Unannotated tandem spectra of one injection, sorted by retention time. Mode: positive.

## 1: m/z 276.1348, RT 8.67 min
70.0659[100]
128.0612[17]
153.0747[16]
155.0804[16]
172.1072[17]
197.1042[18]
214.1312[91]
230.1320[31]
258.1166[62]
258.1308[21]

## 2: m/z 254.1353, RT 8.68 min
70.0647[21]
72.9443[24]
120.0840[25]
130.0745[21]
139.9996[22]
148.0724[31]
168.0740[24]
194.1015[39]
218.1628[27]
236.1664[100]

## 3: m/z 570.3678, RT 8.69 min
187.1103[100]
188.1067[52]
213.1595[68]
214.1622[41]
312.2267[34]
313.2262[47]
383.2592[40]
383.2756[72]
384.2659[92]
473.1231[26]

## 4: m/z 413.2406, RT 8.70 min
70.0670[37]
72.0814[21]
86.0997[10]
173.0928[100]
199.1815[22]
227.1743[11]
269.1264[9]
377.1133[10]
395.2077[16]
413.2358[21]

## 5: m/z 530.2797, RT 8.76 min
70.0672[24]
144.1019[72]
173.0910[100]
240.1432[53]
241.1173[68]
255.1397[33]
263.1392[30]
268.1402[37]
340.1848[55]
512.2453[16]

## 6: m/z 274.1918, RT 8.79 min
77.0409[29]
81.0352[100]
127.0566[16]
128.0528[13]
135.0935[26]
156.0866[18]
173.0502[26]
177.1396[94]
201.0480[68]
256.1768[100]

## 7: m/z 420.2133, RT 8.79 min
70.0675[6]
116.0697[16]
132.0804[37]
178.0873[100]
229.0802[12]
277.1513[25]
305.1660[8]
374.1322[6]
402.1324[6]
402.1831[6]

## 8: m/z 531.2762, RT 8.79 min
70.0681[4]
86.0956[5]
243.1622[5]
263.1282[6]
264.1387[7]
270.1823[9]
383.1904[4]
513.2567[12]
529.5786[5]
531.2720[100]

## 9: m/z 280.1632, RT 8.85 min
107.0354[11]
121.0285[9]
137.0621[10]
149.0218[87]
149.0705[100]
150.0269[82]
167.0838[7]
196.0769[15]
202.0493[18]
234.1145[13]

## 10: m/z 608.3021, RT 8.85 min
70.0674[6]
84.0488[4]
144.1012[29]
167.0807[4]
212.1021[6]
240.0949[13]
241.1542[100]
351.1264[4]
368.1342[4]
368.1600[14]

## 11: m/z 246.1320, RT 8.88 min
55.0557[20]
70.0685[25]
86.1013[24]
103.0592[34]
130.0637[19]
140.0502[69]
147.0803[58]
168.0442[100]
200.0678[57]
228.1039[22]

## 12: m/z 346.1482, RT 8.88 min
74.0606[13]
86.0983[36]
142.1227[19]
187.1456[100]
195.0909[16]
196.0932[42]
200.0729[11]
213.1034[40]
215.1416[12]
346.1515[19]

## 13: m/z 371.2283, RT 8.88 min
73.0484[26]
133.0075[9]
144.1030[17]
222.9340[11]
224.0919[10]
248.9850[15]
250.9671[35]
266.9974[100]
281.0508[26]
355.0686[32]

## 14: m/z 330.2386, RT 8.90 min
55.0566[14]
57.0579[2]
72.0828[100]
86.0980[8]
132.1049[3]
171.1489[71]
185.1626[4]
199.1425[29]
231.1688[13]
284.1062[2]

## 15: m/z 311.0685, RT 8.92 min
80.0539[17]
81.0352[18]
160.0788[17]
180.9988[21]
195.0204[23]
221.0803[29]
239.0829[18]
243.0794[18]
265.1530[49]
267.0811[100]

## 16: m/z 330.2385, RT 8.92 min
55.0570[12]
72.0826[100]
86.0985[7]
132.1019[4]
171.1497[70]
185.1586[2]
199.1438[24]
231.1682[12]

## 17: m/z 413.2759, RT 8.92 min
70.0671[37]
72.0830[49]
116.0732[14]
171.1516[93]
183.1512[68]
199.1440[100]
211.1449[53]
215.1388[34]
298.2066[12]
324.2329[20]

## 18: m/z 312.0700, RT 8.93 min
192.1012[100]
196.0293[28]
211.0676[39]
216.0935[25]
235.0902[21]
248.1102[21]
268.0817[63]
271.1208[33]
276.0395[22]
294.1133[40]

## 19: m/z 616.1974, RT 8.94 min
166.0848[22]
211.1478[34]
334.1172[30]
388.1041[24]
406.0502[100]
406.1064[44]
406.1355[57]
570.1861[35]
598.2490[50]
616.1956[76]

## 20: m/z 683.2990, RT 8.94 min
219.0290[10]
249.0971[4]
263.0221[48]
281.0339[9]
415.1488[10]
421.1395[5]
473.1569[100]
491.1531[4]
577.1760[4]
629.1949[4]

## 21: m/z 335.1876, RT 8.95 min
70.0663[26]
136.0707[26]
146.0984[20]
149.0238[21]
183.1458[19]
192.1070[20]
207.0522[18]
230.1198[17]
239.1299[17]
249.0887[100]

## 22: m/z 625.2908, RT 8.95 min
159.0116[13]
187.0063[9]
205.0156[7]
249.0910[35]
267.1022[9]
369.1508[54]
397.1215[7]
397.1411[32]
415.1535[100]
625.2870[17]

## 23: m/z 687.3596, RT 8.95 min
249.0435[15]
249.0793[25]
254.0060[17]
267.0880[12]
386.1211[19]
386.1400[23]
387.1278[71]
459.2250[13]
476.2040[22]
477.2132[100]

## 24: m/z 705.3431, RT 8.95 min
249.0914[41]
267.1066[5]
285.0667[57]
303.0693[4]
459.2326[44]
477.2480[6]
495.1861[23]
495.2091[100]
513.2124[18]
705.3354[12]

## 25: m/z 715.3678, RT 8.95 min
249.0897[13]
295.0978[100]
313.1015[5]
313.1136[3]
415.1419[5]
459.2456[4]
505.1870[11]
505.2366[79]
715.3600[7]

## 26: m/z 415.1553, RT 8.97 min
159.0119[51]
177.0176[13]
181.0644[10]
187.0026[18]
205.0248[18]
249.0900[100]
267.1081[11]
369.1484[38]
397.1314[29]
397.1617[11]

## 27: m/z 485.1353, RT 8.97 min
162.0297[28]
170.0492[16]
225.1201[25]
255.1041[18]
256.1074[30]
275.1071[26]
319.1115[15]
397.1374[34]
467.1938[23]
467.2415[100]

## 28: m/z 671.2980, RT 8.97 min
159.0111[9]
205.0181[7]
249.0907[17]
267.1062[5]
295.0953[13]
369.1493[44]
397.1400[25]
415.1523[100]
461.1488[5]
625.3004[20]

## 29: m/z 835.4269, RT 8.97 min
159.0130[4]
177.0223[4]
205.0190[2]
249.0906[10]
267.0980[2]
369.1509[33]
397.1415[20]
415.1539[100]
625.2906[49]
835.4389[3]

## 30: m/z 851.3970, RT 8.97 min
283.0697[49]
385.1198[56]
386.1244[55]
387.1282[65]
431.1297[100]
476.2166[20]
477.1978[19]
477.2214[23]
641.1687[15]
641.2610[60]

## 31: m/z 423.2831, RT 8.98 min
70.0668[9]
120.0797[8]
138.1238[5]
185.1529[9]
211.1419[83]
212.1460[100]
213.1487[87]
241.0768[5]
264.1392[8]
377.1612[8]

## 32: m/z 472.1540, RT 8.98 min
166.9900[5]
174.9837[5]
195.0212[12]
263.0442[6]
265.0600[32]
283.0737[100]
385.1235[82]
413.1271[5]
431.1150[6]
431.1333[9]

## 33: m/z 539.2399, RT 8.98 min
70.0640[3]
70.0689[2]
211.1442[100]
251.1426[3]
311.1324[5]
373.0909[8]
384.1618[3]
503.1948[3]
521.1984[3]
539.2328[16]

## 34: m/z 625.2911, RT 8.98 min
159.0124[15]
177.0199[5]
187.0055[10]
205.0118[6]
249.0903[34]
267.0955[4]
267.1114[3]
369.1508[52]
397.1423[34]
415.1549[100]

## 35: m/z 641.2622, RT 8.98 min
195.0207[3]
263.0443[3]
265.0648[15]
283.0750[82]
357.1201[3]
385.1211[100]
413.1228[10]
431.1255[71]
477.2041[3]
641.2534[10]

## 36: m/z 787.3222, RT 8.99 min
249.0904[29]
251.0366[12]
349.0519[12]
367.0396[10]
367.1033[13]
461.1675[10]
461.1874[18]
559.1957[10]
577.1768[100]
577.2066[33]

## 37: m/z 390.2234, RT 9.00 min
74.0627[9]
84.0821[32]
130.0868[100]
186.1107[16]
187.1460[9]
215.1358[5]
231.1333[27]
233.1473[19]
259.1261[13]
372.2075[5]

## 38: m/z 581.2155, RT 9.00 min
159.0121[58]
177.0219[23]
205.0173[45]
249.0920[29]
325.0739[11]
353.0703[50]
369.1469[22]
371.0789[100]
397.1497[13]
415.1511[44]

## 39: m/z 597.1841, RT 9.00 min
192.9910[30]
209.9977[36]
211.0009[40]
237.9972[32]
369.1474[44]
386.1276[87]
387.1320[100]
431.1425[33]
482.2221[34]
597.1896[31]

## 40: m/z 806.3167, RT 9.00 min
147.9593[6]
358.1248[8]
370.1280[9]
386.0441[9]
386.1293[100]
432.1308[36]
476.2041[8]
596.1802[23]
596.2133[10]
806.3232[7]

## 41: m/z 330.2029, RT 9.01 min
69.0719[8]
72.0825[45]
84.0815[5]
86.0971[100]
114.0941[27]
142.0879[12]
171.1509[9]
189.1254[37]
213.0907[8]
312.1055[15]

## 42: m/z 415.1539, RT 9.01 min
153.1122[15]
159.0123[76]
187.0108[14]
205.0192[15]
249.0914[100]
267.1019[28]
369.1412[43]
369.1600[34]
397.1428[65]
397.1729[14]

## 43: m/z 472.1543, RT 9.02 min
174.9837[7]
181.0044[8]
195.0202[16]
209.0038[5]
265.0634[23]
267.0773[5]
283.0746[100]
385.1175[97]
413.1265[9]
431.1304[14]

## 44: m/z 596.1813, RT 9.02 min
147.9617[9]
178.9773[13]
191.9848[34]
209.9957[34]
237.9912[28]
358.1372[12]
370.1281[21]
386.1279[100]
414.1284[12]
432.1340[21]

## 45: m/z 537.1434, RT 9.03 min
159.0117[88]
177.0221[33]
187.0080[10]
205.0182[54]
223.0291[5]
307.0649[9]
325.0714[12]
335.0598[12]
353.0688[71]
371.0802[100]

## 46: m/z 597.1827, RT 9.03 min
185.1093[35]
191.9850[39]
192.9952[42]
210.0010[68]
210.9945[40]
369.1399[98]
385.1261[36]
387.1381[100]
431.1157[32]
482.2354[38]

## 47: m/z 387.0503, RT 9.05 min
86.0984[9]
118.0393[8]
174.9826[17]
191.9851[26]
192.9917[100]
209.9958[17]
211.0007[15]
237.9855[7]
239.0008[7]
341.0466[8]

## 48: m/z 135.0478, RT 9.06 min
50.0195[18]
51.0263[43]
53.0384[3]
65.0422[3]
77.0407[100]
78.0527[4]
79.0557[19]
91.0553[17]
103.0508[9]
105.0728[10]

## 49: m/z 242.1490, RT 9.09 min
79.0596[20]
82.0677[49]
83.0506[36]
94.0646[15]
95.0746[19]
96.0825[16]
128.0591[13]
138.1284[100]
167.0709[32]
242.1505[28]

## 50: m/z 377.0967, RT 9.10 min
147.0175[24]
163.0345[35]
165.0295[100]
181.0449[29]
183.0391[98]
211.0352[19]
211.1454[17]
285.0868[19]
303.0992[21]
331.0762[24]

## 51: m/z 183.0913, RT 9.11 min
89.0391[11]
115.0533[55]
140.0478[18]
141.0562[11]
142.0647[8]
154.0637[10]
167.0612[12]
168.0663[23]
181.0746[9]
183.0894[100]

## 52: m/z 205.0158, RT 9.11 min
56.9678[23]
65.0416[11]
67.0572[5]
87.0413[8]
87.0471[7]
93.0716[6]
133.1013[7]
149.0238[32]
159.0127[100]
159.0834[6]

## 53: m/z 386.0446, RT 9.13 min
91.0552[7]
140.0029[6]
176.9615[14]
191.9872[100]
209.9970[62]
215.0959[9]
225.1259[7]
237.9981[14]
340.1725[12]
368.1879[6]

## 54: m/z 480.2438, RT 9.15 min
70.0686[36]
144.1024[66]
191.0770[24]
207.1070[30]
209.0908[43]
254.1522[78]
255.1328[57]
337.1463[100]
462.2392[27]
480.2423[91]

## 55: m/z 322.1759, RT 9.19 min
72.0831[10]
77.0405[3]
103.0537[20]
118.0860[5]
120.0824[100]
129.1008[8]
175.1079[11]
177.1034[10]
205.1025[4]
235.0359[3]

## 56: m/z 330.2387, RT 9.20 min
55.0581[12]
72.0830[100]
86.0979[6]
132.1026[3]
171.1496[33]
185.1653[4]
199.1443[14]
231.1711[11]

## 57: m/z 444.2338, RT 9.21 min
72.0817[82]
170.1230[64]
198.1136[41]
220.9791[36]
247.1276[100]
297.1831[39]
426.1459[63]
426.1668[31]
426.1997[31]
444.2390[64]

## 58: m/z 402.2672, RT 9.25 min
72.0840[28]
86.0992[52]
158.1181[100]
182.0507[36]
189.1311[27]
236.0319[31]
272.1288[38]
371.0978[26]
384.1842[55]
402.2647[27]

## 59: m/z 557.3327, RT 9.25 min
86.0963[29]
166.0849[12]
278.1107[15]
279.0960[20]
279.1711[100]
410.1185[18]
493.1061[19]
539.1736[10]
539.3047[13]
557.3277[22]

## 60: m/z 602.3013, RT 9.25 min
199.1442[56]
255.1454[44]
279.1680[59]
280.1656[33]
326.1202[100]
330.2549[43]
388.0726[31]
406.0627[32]
406.1415[36]
584.2624[38]

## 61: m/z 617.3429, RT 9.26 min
137.0448[64]
151.0735[85]
152.0787[64]
330.2395[71]
373.1658[83]
421.0741[73]
573.2926[100]
576.1345[50]
581.1691[52]
599.1714[53]

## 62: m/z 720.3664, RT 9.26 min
171.1498[49]
199.1445[76]
213.1575[20]
330.2415[100]
444.1251[18]
506.0967[65]
506.1807[18]
524.1307[23]
684.2404[18]
702.2225[29]

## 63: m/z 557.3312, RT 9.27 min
86.0962[30]
166.0858[15]
279.0903[17]
279.1680[100]
297.0483[11]
361.1982[11]
454.1514[12]
467.2284[14]
493.1102[24]
539.1851[16]

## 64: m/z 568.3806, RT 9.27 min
70.0686[9]
185.1600[13]
198.1249[9]
213.1644[19]
226.1201[23]
243.1455[100]
356.2339[10]
494.0704[9]
509.1064[12]
568.3809[24]

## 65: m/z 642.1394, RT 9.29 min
189.9645[8]
206.0021[8]
208.9943[6]
221.9592[7]
224.0126[30]
251.9777[7]
372.0414[8]
387.0559[14]
446.0612[100]
624.2044[11]

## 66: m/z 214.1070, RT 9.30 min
77.0395[37]
79.0578[9]
81.0694[9]
94.0450[21]
103.0512[31]
103.0601[10]
105.0685[58]
137.0583[100]
140.0556[12]
156.0822[13]

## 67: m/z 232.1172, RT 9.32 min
55.0571[28]
56.0529[8]
72.0830[100]
114.0903[35]
146.0551[7]
147.0863[5]
148.0721[5]
166.0738[6]
216.0958[4]
217.0990[4]

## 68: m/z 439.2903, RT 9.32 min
70.0671[27]
86.0958[10]
116.0682[6]
200.0703[4]
213.1213[100]
214.1295[3]
242.1009[3]
340.1530[4]
393.1780[5]
439.2872[4]

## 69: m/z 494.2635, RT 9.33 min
70.0695[56]
120.0587[56]
120.0803[63]
145.0333[69]
159.0807[97]
166.0870[74]
213.1222[74]
223.1067[100]
420.1844[65]
477.2733[84]

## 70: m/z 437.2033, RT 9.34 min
70.0676[24]
72.0824[9]
116.0721[14]
130.0835[16]
185.0887[7]
197.0884[8]
197.1353[8]
213.1234[100]
294.1401[8]
437.2072[12]

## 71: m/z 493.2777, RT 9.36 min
155.1254[4]
251.0748[4]
265.0798[12]
322.1456[4]
419.1943[6]
422.2090[3]
450.2233[5]
464.2313[3]
464.2496[4]
493.2773[100]

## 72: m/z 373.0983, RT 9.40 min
73.0488[52]
237.0911[30]
252.9570[44]
267.0096[35]
268.9931[100]
281.0550[27]
281.0837[50]
283.0569[50]
327.0872[23]
357.0729[63]

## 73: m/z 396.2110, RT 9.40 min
86.0949[9]
149.0167[9]
249.1562[18]
249.1779[10]
277.1530[12]
295.1649[15]
334.2041[29]
352.1785[9]
378.1640[10]
396.2115[100]

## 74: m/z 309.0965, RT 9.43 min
89.0401[17]
91.0541[4]
117.0339[24]
120.0785[12]
145.0269[81]
149.0630[15]
162.0851[5]
177.0539[100]
182.0638[4]
231.1204[5]

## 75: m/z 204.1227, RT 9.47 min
57.0611[3]
67.0563[3]
69.0727[29]
86.0981[100]
90.0535[4]
102.0551[4]
158.1189[46]

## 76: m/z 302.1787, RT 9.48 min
86.0983[6]
87.0447[6]
87.1002[4]
152.0655[8]
154.0676[6]
180.0781[10]
183.0679[25]
196.0786[9]
198.0918[100]
284.1259[32]

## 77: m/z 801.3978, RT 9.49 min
459.2049[72]
459.2298[39]
460.2111[34]
569.3757[25]
598.2627[26]
670.2819[28]
783.2298[30]
783.3346[100]
783.3536[45]
783.4115[30]

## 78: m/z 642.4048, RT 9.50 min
199.1845[55]
213.1147[57]
227.1767[100]
258.2170[36]
301.2090[43]
342.2281[97]
342.2460[61]
439.1852[35]
448.2148[47]
481.1985[36]

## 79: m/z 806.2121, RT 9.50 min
363.0087[6]
363.0281[19]
393.0270[7]
513.0555[62]
603.1057[100]
603.1285[17]
770.1858[28]

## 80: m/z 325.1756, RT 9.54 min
70.0677[15]
72.0830[16]
108.0482[17]
112.0391[11]
148.0814[9]
165.0731[19]
169.0615[10]
236.0907[16]
279.1139[9]
325.1724[100]

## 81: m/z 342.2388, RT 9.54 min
70.0674[37]
86.0981[100]
112.0777[4]
116.0720[71]
128.1087[6]
140.0746[3]
187.1108[5]
199.1811[69]
227.1745[24]
229.1554[8]

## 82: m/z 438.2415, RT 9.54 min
70.0657[44]
130.0894[17]
145.0258[52]
149.0557[14]
177.0537[46]
213.1224[100]
214.1283[77]
262.1164[21]
262.1358[50]
438.2462[70]

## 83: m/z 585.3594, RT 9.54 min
70.0667[8]
155.0800[11]
185.1619[12]
213.1643[11]
215.1372[62]
272.1586[21]
353.2182[7]
373.2072[35]
470.2234[5]
585.3521[100]

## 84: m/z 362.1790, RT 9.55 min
70.0685[52]
120.0827[68]
162.0563[43]
163.0700[43]
167.0696[100]
195.1041[41]
213.1112[70]
219.1457[69]
344.1667[31]
362.1760[94]

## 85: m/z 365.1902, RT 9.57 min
136.0412[11]
137.0574[12]
189.0660[12]
221.1278[49]
222.1349[100]
267.1290[13]
268.1488[19]
269.1501[13]
270.1471[12]
347.1522[24]

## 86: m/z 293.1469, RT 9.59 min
91.0580[18]
137.9705[17]
149.0234[7]
156.0795[8]
164.0674[9]
180.0644[99]
230.0820[8]
244.0701[8]
275.1494[9]
293.1436[100]

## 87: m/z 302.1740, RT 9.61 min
70.0665[5]
130.0659[6]
172.0751[8]
183.0669[9]
200.0689[31]
201.0731[10]
232.0945[12]
270.1522[45]
271.1553[36]
302.1753[100]

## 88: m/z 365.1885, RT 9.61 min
128.0790[16]
136.0377[23]
148.0831[21]
160.0718[22]
221.1299[70]
222.1313[100]
248.1415[15]
251.1540[15]
268.1320[15]
270.1592[27]

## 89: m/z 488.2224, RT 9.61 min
86.0943[43]
166.0837[29]
212.1234[61]
241.0819[69]
241.0973[28]
259.0840[100]
270.1788[29]
341.1871[33]
470.1679[29]
470.2558[29]

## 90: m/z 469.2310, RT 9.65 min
70.0680[71]
84.0463[46]
116.0721[58]
197.1288[62]
227.1078[57]
229.1614[28]
240.1035[32]
245.1115[100]
354.2100[52]
451.2373[24]

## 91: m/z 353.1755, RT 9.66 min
70.0674[38]
132.0798[16]
144.1065[18]
162.0546[35]
173.0485[14]
173.0644[22]
181.0931[40]
307.1638[34]
335.1602[33]
335.1937[100]

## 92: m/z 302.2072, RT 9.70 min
69.0726[19]
84.0469[5]
86.0979[100]
132.1035[16]
143.1191[31]
144.1000[5]
171.1141[16]
189.1227[22]
228.1409[9]
238.1325[5]

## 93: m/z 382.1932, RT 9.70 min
195.0901[12]
208.0979[11]
253.1250[12]
279.1728[15]
304.1134[11]
307.1514[10]
324.1117[21]
336.1403[42]
364.1396[40]
382.1877[100]

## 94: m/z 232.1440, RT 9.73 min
69.0732[12]
70.0670[100]
72.0825[13]
77.0407[11]
103.0521[12]
114.0883[13]
138.0498[10]
144.1026[21]
145.0795[9]
214.1333[58]

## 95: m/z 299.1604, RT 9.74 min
128.1080[52]
140.0099[41]
140.0730[60]
140.1417[41]
152.1074[73]
211.0963[60]
214.0521[40]
250.9842[54]
267.0194[71]
283.0529[100]

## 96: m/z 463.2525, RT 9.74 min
70.0673[69]
120.0800[34]
217.1333[100]
233.1701[46]
245.1237[90]
253.0801[95]
320.1564[36]
330.0559[36]
445.1232[42]
445.2081[70]

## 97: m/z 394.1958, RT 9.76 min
84.0833[14]
120.0783[13]
130.0879[58]
144.1020[7]
166.0873[8]
201.1211[32]
258.1047[11]
297.1390[21]
376.1810[28]
394.1985[100]

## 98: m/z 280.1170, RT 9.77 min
89.0407[34]
103.0530[8]
106.0433[5]
117.0353[37]
122.0303[10]
145.0295[88]
149.0261[49]
149.0586[18]
150.0262[57]
177.0548[100]

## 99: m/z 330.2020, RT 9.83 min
55.0581[21]
70.0682[48]
72.0828[100]
84.0835[16]
86.0982[17]
134.0314[21]
144.0997[51]
159.1110[15]
256.1324[20]
312.1192[17]

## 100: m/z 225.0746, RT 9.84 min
77.0389[16]
117.0062[17]
136.0516[26]
153.0645[17]
179.0783[30]
182.0303[20]
190.9939[17]
192.9966[78]
209.0307[100]
210.0455[15]

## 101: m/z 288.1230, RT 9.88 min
128.0623[10]
152.0639[13]
168.0805[10]
183.0604[13]
196.0731[12]
197.0792[8]
198.0881[70]
224.1030[23]
270.1095[100]
288.1223[11]

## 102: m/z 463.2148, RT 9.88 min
136.0743[4]
304.1253[6]
320.1518[8]
348.1301[4]
348.1570[6]
366.1489[5]
366.1670[12]
445.1638[7]
445.2230[7]
463.2117[100]

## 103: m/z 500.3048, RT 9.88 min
86.0992[61]
157.0992[44]
167.0830[97]
185.0952[46]
280.1610[72]
298.1644[40]
298.1786[78]
385.2597[56]
411.2648[100]
482.2315[80]

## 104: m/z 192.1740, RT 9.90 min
122.0695[4]
132.0811[6]
134.0988[58]
150.1315[7]
160.1113[57]
161.1213[11]
162.1346[5]
176.1415[100]
177.1513[20]
192.1778[36]

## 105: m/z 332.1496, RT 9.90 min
86.0998[17]
103.0518[13]
128.1041[14]
173.1321[68]
271.1133[13]
272.1374[13]
296.1209[13]
314.1294[17]
314.1476[21]
332.1531[100]

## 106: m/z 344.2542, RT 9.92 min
69.0724[10]
86.0979[100]
164.0801[2]
190.0285[2]
199.1794[58]
227.1753[20]
231.1687[11]
327.0615[2]
327.0972[2]

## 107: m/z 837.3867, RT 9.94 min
207.1299[4]
235.1191[5]
363.1760[4]
478.2384[6]
566.2691[6]
594.2746[11]
611.2686[4]
611.2961[4]
722.3266[16]
837.3852[100]

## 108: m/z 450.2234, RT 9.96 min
86.0975[13]
100.0789[11]
128.0699[100]
136.0753[28]
229.1528[13]
291.1248[24]
291.1366[33]
295.1454[10]
319.1313[23]
378.1337[11]

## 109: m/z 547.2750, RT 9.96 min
70.0670[16]
86.0986[6]
116.0720[100]
129.0637[8]
197.1247[42]
225.1263[6]
275.1424[6]
303.1315[9]
339.1230[5]
340.1822[78]

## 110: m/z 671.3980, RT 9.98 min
173.1286[100]
186.0914[6]
201.1229[83]
285.1588[12]
332.2166[80]
396.1862[9]
453.2049[16]
522.2363[10]
540.2423[10]
653.3322[23]

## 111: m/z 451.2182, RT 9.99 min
86.0982[31]
120.0804[29]
143.1178[8]
170.0722[6]
205.1006[8]
207.0739[7]
221.0970[7]
318.1518[8]
318.1841[12]
451.2124[100]

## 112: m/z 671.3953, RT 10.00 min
173.1281[100]
186.0848[7]
201.1220[63]
295.1050[7]
332.2191[62]
453.2048[15]
522.2297[14]
540.2374[13]
653.3342[15]
671.3869[6]

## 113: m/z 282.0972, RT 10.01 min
65.0401[39]
72.0795[18]
97.0279[22]
97.0731[13]
121.0348[8]
146.0184[13]
164.0476[10]
165.0143[100]
218.0836[11]
236.1735[14]

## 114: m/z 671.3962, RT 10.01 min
173.1275[100]
201.1237[62]
332.2234[55]
340.1816[10]
396.1749[13]
522.2500[10]
540.2513[17]
636.3196[23]
653.2996[13]
653.3314[29]

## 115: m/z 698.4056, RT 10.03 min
86.0944[8]
183.1112[7]
212.0938[7]
228.1353[29]
246.1376[12]
296.2000[8]
342.1988[19]
359.2285[100]
382.1971[16]
383.1973[10]

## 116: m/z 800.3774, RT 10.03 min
285.1542[27]
444.1840[25]
459.2049[72]
460.2190[38]
461.2139[37]
461.2617[79]
525.2313[22]
669.2973[25]
782.3802[30]
800.3836[100]

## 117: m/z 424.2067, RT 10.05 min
84.0471[13]
120.0840[14]
130.0852[75]
166.0880[17]
231.1326[28]
259.1331[20]
267.1304[30]
279.1373[21]
325.1318[18]
424.2088[100]

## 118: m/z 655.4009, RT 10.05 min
86.0980[17]
132.1005[7]
157.1340[88]
185.1283[96]
245.1880[8]
300.0559[5]
316.2220[100]
340.1570[3]
340.1888[4]
363.1758[3]

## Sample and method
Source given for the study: vinegar
Instrument: Agilent 5977B,  TripleTOF5600
This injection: material: commercial vinegar
Title: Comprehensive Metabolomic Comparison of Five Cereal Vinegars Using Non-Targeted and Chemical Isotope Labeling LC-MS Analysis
